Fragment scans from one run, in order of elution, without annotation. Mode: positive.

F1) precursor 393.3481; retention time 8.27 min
107.085[439];
125.130[284];
157.109[227];
183.103[318];
253.139[224];
309.258[360];
311.280[227];
373.244[273];
377.319[250];
393.343[1000]

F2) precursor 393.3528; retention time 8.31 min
83.086[856];
111.085[212];
121.101[228];
149.032[260];
167.036[264];
187.144[392];
235.245[220];
253.185[216];
391.309[232];
393.353[1000]

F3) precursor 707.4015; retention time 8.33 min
101.095[133];
108.084[116];
115.073[167];
117.088[484];
175.129[429];
233.179[301];
291.211[227];
365.135[209];
651.346[120];
707.395[1000]

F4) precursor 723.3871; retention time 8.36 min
115.076[73];
235.113[59];
337.091[86];
337.111[113];
363.136[71];
503.328[90];
505.319[59];
667.330[97];
721.410[87];
723.389[1000]

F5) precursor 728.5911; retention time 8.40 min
117.093[42];
133.088[89];
169.199[42];
177.115[124];
221.145[54];
297.023[47];
337.101[242];
711.558[92];
725.411[65];
728.593[1000]

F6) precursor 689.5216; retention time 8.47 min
117.091[16];
175.132[15];
179.039[18];
297.025[33];
315.037[23];
427.160[20];
483.212[27];
613.351[16];
614.358[20];
689.513[1000]

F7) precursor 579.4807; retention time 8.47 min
133.083[479];
134.090[141];
177.112[398];
283.168[114];
327.167[123];
327.203[638];
341.327[153];
385.369[200];
577.389[113];
579.481[1000]

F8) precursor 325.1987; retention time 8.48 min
135.101[43];
185.148[29];
195.084[28];
213.190[36];
229.132[25];
237.114[32];
270.142[13];
283.257[20];
309.288[12];
325.198[1000]

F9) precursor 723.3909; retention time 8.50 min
425.059[60];
499.142[69];
505.345[55];
667.267[59];
667.327[118];
668.312[69];
720.459[69];
721.410[58];
721.469[90];
723.396[1000]

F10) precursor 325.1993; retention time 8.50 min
97.100[29];
173.081[32];
205.202[37];
211.079[33];
309.255[12];
323.266[8];
325.200[1000]

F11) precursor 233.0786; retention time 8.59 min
232.990[48];
233.010[77];
233.042[124];
233.079[1000];
233.138[76]

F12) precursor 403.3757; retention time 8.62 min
89.059[575];
133.083[365];
151.094[890];
152.102[486];
163.073[183];
183.179[161];
341.295[180];
365.322[159];
401.278[139];
403.371[1000]

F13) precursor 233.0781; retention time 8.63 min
176.122[82];
233.079[1000]

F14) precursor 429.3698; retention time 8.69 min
173.134[110];
205.109[115];
219.130[132];
239.171[111];
409.328[121];
410.350[210];
411.365[112];
427.347[205];
427.384[194];
429.365[1000]

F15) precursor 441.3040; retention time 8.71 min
192.143[726];
200.165[931];
227.963[972];
235.178[794];
267.248[808];
299.193[739];
315.152[712];
341.312[712];
402.274[822];
439.364[1000]

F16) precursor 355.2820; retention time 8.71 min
199.143[558];
235.166[328];
237.160[584];
246.012[637];
283.306[584];
284.288[434];
303.287[310];
310.318[496];
353.300[1000];
353.361[549]

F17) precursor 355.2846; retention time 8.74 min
96.089[39];
97.101[135];
269.192[96];
297.143[120];
326.134[130];
338.268[60];
353.223[115];
353.326[172];
355.280[1000]

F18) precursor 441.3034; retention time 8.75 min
98.984[74];
170.102[68];
203.149[55];
215.154[77];
283.140[74];
315.129[57];
315.166[57];
329.249[62];
439.290[57];
441.300[1000]

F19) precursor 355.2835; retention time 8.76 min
89.064[917];
97.099[806];
213.171[695];
219.208[750];
226.172[639];
243.206[625];
339.309[681];
353.188[931];
353.267[1000];
353.336[611]

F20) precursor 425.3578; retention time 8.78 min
152.993[299];
175.149[285];
180.994[805];
271.233[305];
293.114[367];
311.129[268];
349.160[282];
367.189[325];
423.361[260];
425.356[1000]

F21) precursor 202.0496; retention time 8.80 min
165.159[49];
183.127[182];
202.053[1000]

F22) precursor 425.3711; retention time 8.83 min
110.074[191];
113.097[173];
180.954[282];
180.988[1000];
255.183[176];
263.210[171];
283.212[168];
407.357[181];
423.253[517];
425.367[904]

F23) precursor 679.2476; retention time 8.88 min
233.173[55];
249.101[55];
261.114[79];
337.106[401];
338.122[87];
365.077[70];
365.136[1000];
366.137[88];
676.318[58];
676.490[118]

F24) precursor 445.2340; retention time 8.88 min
158.992[202];
195.165[170];
273.171[111];
297.219[113];
333.014[131];
371.148[141];
389.191[150];
397.182[147];
443.343[655];
445.230[1000]

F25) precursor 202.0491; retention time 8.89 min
86.099[176];
155.977[140];
156.036[153];
182.034[199];
183.142[150];
184.139[83];
202.050[1000]

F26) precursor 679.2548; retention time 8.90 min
175.140[41];
337.055[56];
337.102[478];
338.103[83];
365.016[60];
365.135[1000];
366.141[184];
367.145[75];
644.468[42];
677.490[51]

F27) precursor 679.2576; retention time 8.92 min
337.060[59];
337.107[411];
338.103[124];
339.119[26];
365.135[1000];
366.141[149];
423.356[30];
636.493[33];
677.446[41];
677.499[34]

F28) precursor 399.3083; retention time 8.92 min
81.064[159];
125.136[130];
159.037[151];
163.066[192];
173.133[130];
209.087[189];
382.389[181];
397.308[149];
397.349[197];
399.310[1000]

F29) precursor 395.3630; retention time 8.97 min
93.076[196];
115.018[249];
134.111[218];
157.099[274];
201.169[268];
293.204[173];
330.306[224];
337.107[205];
393.272[208];
395.360[1000]

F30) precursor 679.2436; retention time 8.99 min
279.149[64];
337.103[487];
338.114[86];
365.078[141];
365.134[1000];
366.140[233];
367.077[49];
539.403[51];
677.408[94];
677.481[90]

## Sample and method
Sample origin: Homo sapiens
Mass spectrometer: maXis
Study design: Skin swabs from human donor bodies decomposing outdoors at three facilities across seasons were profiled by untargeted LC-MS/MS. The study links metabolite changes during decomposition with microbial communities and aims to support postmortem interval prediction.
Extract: 80% methanol
Method: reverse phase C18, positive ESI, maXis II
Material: skin swab
Treatment: decomposition of donor body outdoors
Clinical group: deceased
Dataset: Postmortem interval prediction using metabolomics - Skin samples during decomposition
